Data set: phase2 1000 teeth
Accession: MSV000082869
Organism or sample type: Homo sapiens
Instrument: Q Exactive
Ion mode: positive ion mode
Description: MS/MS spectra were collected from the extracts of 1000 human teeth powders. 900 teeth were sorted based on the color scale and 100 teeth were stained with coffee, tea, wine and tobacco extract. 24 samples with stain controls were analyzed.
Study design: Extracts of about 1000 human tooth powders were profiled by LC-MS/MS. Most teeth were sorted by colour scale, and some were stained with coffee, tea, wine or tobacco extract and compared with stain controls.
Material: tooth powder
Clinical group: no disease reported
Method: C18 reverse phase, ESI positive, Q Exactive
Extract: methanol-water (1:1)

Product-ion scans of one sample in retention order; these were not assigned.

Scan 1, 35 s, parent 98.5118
strong (>30%): 87.004
medium (5-30%): 90.947 77.999 81.034 96.009
weak (<5%): 80.049

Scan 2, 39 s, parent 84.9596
strong (>30%): 84.960
medium (5-30%): 85.040 85.028 85.076 85.047 85.064
weak (<5%): 85.084

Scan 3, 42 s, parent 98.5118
strong (>30%): 87.004
medium (5-30%): 90.947 77.999 96.009
weak (<5%): 81.033

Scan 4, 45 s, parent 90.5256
strong (>30%): 79.018 88.023

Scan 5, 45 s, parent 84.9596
strong (>30%): 84.960
medium (5-30%): 85.040 85.028 85.076 85.047
weak (<5%): 85.065 85.084

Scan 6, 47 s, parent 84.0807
strong (>30%): 84.044 84.081
medium (5-30%): 84.055

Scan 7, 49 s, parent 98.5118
strong (>30%): 87.004
medium (5-30%): 90.947 77.999 96.009

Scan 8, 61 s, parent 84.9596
strong (>30%): 84.960
medium (5-30%): 85.039 85.028 85.076
weak (<5%): 85.048 85.065 85.084

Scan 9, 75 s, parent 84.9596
strong (>30%): 84.960
weak (<5%): 82.015

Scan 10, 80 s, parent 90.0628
strong (>30%): 79.018 88.023
medium (5-30%): 87.004 90.063

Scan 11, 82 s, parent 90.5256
strong (>30%): 79.018 88.023

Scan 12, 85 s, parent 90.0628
strong (>30%): 79.018 88.023
medium (5-30%): 87.004 90.063
